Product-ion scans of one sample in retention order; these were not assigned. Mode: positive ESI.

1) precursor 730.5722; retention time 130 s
strong (>30%): 184.081 730.571

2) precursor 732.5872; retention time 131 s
strong (>30%): 184.091
weak (<5%): 86.099 730.575

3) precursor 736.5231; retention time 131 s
strong (>30%): 732.590 184.079
medium (5-30%): 595.500
weak (<5%): 185.082 186.085

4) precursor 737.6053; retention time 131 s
strong (>30%): 596.498 184.081 595.489 737.612
medium (5-30%): 186.083 185.083
weak (<5%): 312.271 311.274 187.083 597.518 450.311

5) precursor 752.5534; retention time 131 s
strong (>30%): 752.553
medium (5-30%): 693.479 569.476
weak (<5%): 146.986 611.522 86.096 547.490 184.077 596.501

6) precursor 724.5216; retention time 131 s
strong (>30%): 724.525 583.485 184.079
medium (5-30%): 665.452 186.081 541.447 450.317 299.269 361.282 185.083
weak (<5%): 519.454 86.100 111.121 146.986 177.120 187.085 275.309 351.163 364.277 428.396 440.258 476.342 478.363 479.341 521.464 596.416 596.913 610.438 638.288 663.376 668.439 679.047 681.477 694.567 706.589 714.524

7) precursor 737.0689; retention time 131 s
strong (>30%): 184.079 596.501 185.082
medium (5-30%): 595.500 186.083 311.271 476.333 86.099
weak (<5%): 450.314 187.085 105.074 312.276 583.475 610.432 724.529 87.103 125.005 478.347 497.362 694.482 704.529 718.564 720.581 733.587

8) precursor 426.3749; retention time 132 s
strong (>30%): 85.030 426.380
medium (5-30%): 60.083 265.268 311.246 367.301
weak (<5%): 101.927 137.145 144.110 179.200 186.148 244.819 247.253 282.075 283.190 297.216 313.171 319.819 319.960 420.339 266.287 267.098 268.167 269.090 269.868 273.117 274.333 277.304 279.130 281.754 284.059 287.837 288.756 288.940 302.028 302.199

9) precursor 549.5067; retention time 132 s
strong (>30%): 549.511
medium (5-30%): 428.394 67.056 83.090 85.103 109.102 239.248 60.033 69.075 71.088 81.070 95.090 97.111 98.108 113.154 123.115 127.914 135.116 199.858 213.808 219.209 237.242 249.021 316.063 369.303 372.779 375.813 393.282 445.772 446.086 496.078 506.816 529.887 396.370 397.025 397.328

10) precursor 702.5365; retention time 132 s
strong (>30%): 184.079 702.531
medium (5-30%): 547.494 561.515

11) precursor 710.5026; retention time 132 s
strong (>30%): 184.077 702.535 569.483
medium (5-30%): 561.502 186.087 185.078 285.256
weak (<5%): 164.012 667.462 187.089 267.217 643.454 86.096 187.928 211.210 213.169 500.294 700.380

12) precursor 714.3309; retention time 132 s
strong (>30%): 573.511
weak (<5%): 655.459 569.479

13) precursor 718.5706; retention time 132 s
strong (>30%): 184.081 718.568
medium (5-30%): 577.540

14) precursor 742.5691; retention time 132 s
strong (>30%): 601.548 718.568 184.081
medium (5-30%): 577.543 683.438

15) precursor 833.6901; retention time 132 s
strong (>30%): 601.544
medium (5-30%): 184.079 742.502 683.434

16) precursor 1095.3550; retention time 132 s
strong (>30%): 184.079 833.691 704.548 705.548 732.601 706.556 707.576 726.539 754.579 1095.341
medium (5-30%): 600.325 730.575 733.617 755.598 222.124 239.068 294.798 300.832 483.677 492.148 496.438 510.042 512.269 516.924 517.406 518.046 518.225 525.242 526.357 697.879 702.270 704.055 705.843 718.568 727.547 728.552

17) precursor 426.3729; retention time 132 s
strong (>30%): 85.032 426.377
medium (5-30%): 60.083 95.092 109.111 139.110 255.166 283.202 367.304
weak (<5%): 57.030 84.030 129.890 135.113 150.138 157.061 170.954 195.957 199.096 203.061 247.241 265.272 275.190 297.219 310.129 311.229 324.969 389.661 268.169 271.760 274.885 276.289 278.349 278.790 303.774 306.755 309.187

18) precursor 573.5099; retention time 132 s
strong (>30%): 573.511 426.380
medium (5-30%): 83.086 85.032 263.246 81.069 95.088 109.106 123.122 135.121 137.138 149.142 163.153 197.939 237.229 67.056 93.074 107.084 111.119 121.095 129.040 184.990 219.203 231.198 233.172 235.276 269.953 274.833 297.059 319.274 349.777 367.328 367.867 368.965 377.182 395.769

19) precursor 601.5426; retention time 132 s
strong (>30%): 601.541
medium (5-30%): 573.518 69.074 71.016 81.070 121.107 390.813 598.116 79.060 83.088 93.068 95.089 97.098 99.087 161.145 163.154 175.154 177.165 178.139 194.061 211.780 237.220 245.246 263.244 265.279 302.820 304.019 305.771 338.217 350.255 353.783 366.857 372.282 393.056 426.458 457.076

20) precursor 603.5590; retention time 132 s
strong (>30%): 603.555
medium (5-30%): 601.551 265.261 95.086 81.073 83.086 97.100 111.118 113.097 121.109 163.154 247.259 421.400 529.091
weak (<5%): 67.059 69.991 85.105 109.101 113.868 123.122 135.124 137.143 149.141 154.914 177.131 181.819 263.221 301.779 304.336 306.800 321.283 390.366 409.869 431.517 432.236 513.017

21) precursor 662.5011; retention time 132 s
strong (>30%): 521.474
medium (5-30%): 603.562 184.081
weak (<5%): 211.214 311.274 647.710

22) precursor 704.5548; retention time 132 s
strong (>30%): 184.087 704.551

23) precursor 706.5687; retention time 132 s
strong (>30%): 184.079 706.567
medium (5-30%): 704.551

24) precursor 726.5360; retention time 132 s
strong (>30%): 706.567 184.081 726.535
medium (5-30%): 667.459
weak (<5%): 543.457

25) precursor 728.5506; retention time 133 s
strong (>30%): 728.552
medium (5-30%): 726.532 669.475 184.077
weak (<5%): 587.532 545.473 146.982 667.451 86.100 543.457 523.498

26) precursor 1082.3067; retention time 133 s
strong (>30%): 728.556
medium (5-30%): 669.475 545.480 587.526 704.563
weak (<5%): 705.566 184.081 706.567 86.096 523.485 678.524 732.582

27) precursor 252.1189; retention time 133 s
strong (>30%): 136.065
medium (5-30%): 101.063
weak (<5%): 71.055 73.034 43.018 99.050 117.060 119.038

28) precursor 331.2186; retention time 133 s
strong (>30%): 210.190 268.183
medium (5-30%): 286.192 251.159 98.986 136.065 225.139 95.090 132.016 314.186 81.076 93.072 97.016 107.093 137.052 173.136 208.172 69.074 83.090 86.008 88.040 101.060 121.106 130.067 139.062 147.117 163.151 191.144 223.168 227.162 233.140 234.193 285.211 288.119
weak (<5%): 123.128 127.064

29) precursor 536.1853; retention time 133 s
strong (>30%): 281.066 415.052
medium (5-30%): 147.071 341.030 73.047 221.090 326.976 503.133 149.048 210.198 265.037 268.199 297.083 299.073 86.981 95.093 109.105 133.101 159.982 184.085 185.175 223.082 234.021 249.010 286.183 314.196 330.393 344.334 344.981 409.405 427.870 451.514 456.419 488.880 519.153
weak (<5%): 371.705

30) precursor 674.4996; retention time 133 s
strong (>30%): 184.081 533.478 674.492
medium (5-30%): 311.274 281.073 364.262 415.046 124.999 200.255 204.952 253.101 341.025 364.814 383.252 388.176 390.119 419.784 439.035 446.876 472.049 475.962 493.228 503.133
weak (<5%): 492.501 492.831 494.305 494.664 496.855 497.002 499.417 500.684 501.256 502.226 502.847 504.998 513.966

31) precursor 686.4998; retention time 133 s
strong (>30%): 545.483
medium (5-30%): 184.074 431.100 533.491 135.118 309.249 627.420 674.470 686.509
weak (<5%): 45.000 68.979 73.046 93.004 141.160 141.974 146.984 155.010 187.116 204.994 217.208 263.253 267.238 285.244 291.250 301.127 311.251 332.945 355.085 357.087 364.286 390.394 417.943 429.112 430.100 434.228 450.994

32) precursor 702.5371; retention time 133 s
strong (>30%): 184.079 561.515 702.535

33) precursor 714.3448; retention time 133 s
strong (>30%): 573.511
medium (5-30%): 561.512
weak (<5%): 702.531 184.079 655.459

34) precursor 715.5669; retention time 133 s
strong (>30%): 574.514 573.511
weak (<5%): 656.463 655.452 575.525

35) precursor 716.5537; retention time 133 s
strong (>30%): 575.529

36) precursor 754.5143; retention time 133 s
strong (>30%): 575.529
weak (<5%): 695.490 184.083

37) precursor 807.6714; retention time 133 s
strong (>30%): 184.077 754.575
medium (5-30%): 695.494 571.476
weak (<5%): 185.082 549.508 613.543 86.098 116.896 125.000 146.988 439.233 666.580 711.462 743.505

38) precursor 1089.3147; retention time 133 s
strong (>30%): 807.663 184.081 1089.322 164.039 732.609
medium (5-30%): 159.084 176.899 259.185 394.942 546.274 599.378 680.506 692.543 705.540 705.944 733.564 761.726 772.336 829.978 889.015 917.206 985.665 991.825 996.753 1023.013 1025.640 1036.728 708.586 710.199 711.342 713.307 716.178 718.583 718.821 719.567 721.204

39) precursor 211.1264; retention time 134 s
strong (>30%): 81.046 122.076
medium (5-30%): 139.098 211.124 165.124 123.083 124.089 149.087 59.063 107.058 125.090 161.081
weak (<5%): 43.020 45.954 51.895 54.038 56.050 88.082 90.059 96.041 99.059 110.080 140.083 151.067 153.064 166.101 169.085 171.031 142.041 144.904 145.848 146.867 148.087 150.057 150.893 152.803

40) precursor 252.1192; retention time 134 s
strong (>30%): 136.065
weak (<5%): 99.045 117.060 71.050 73.031

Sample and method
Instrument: ABI Sciex 6600 TripleTOF
Study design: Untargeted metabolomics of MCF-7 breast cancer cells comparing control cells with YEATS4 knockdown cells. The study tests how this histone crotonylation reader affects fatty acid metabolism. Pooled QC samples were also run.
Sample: run type: pooled QC; material: Breast cancer cells; treatment: quality control; sample source: MCF-7 cell
Data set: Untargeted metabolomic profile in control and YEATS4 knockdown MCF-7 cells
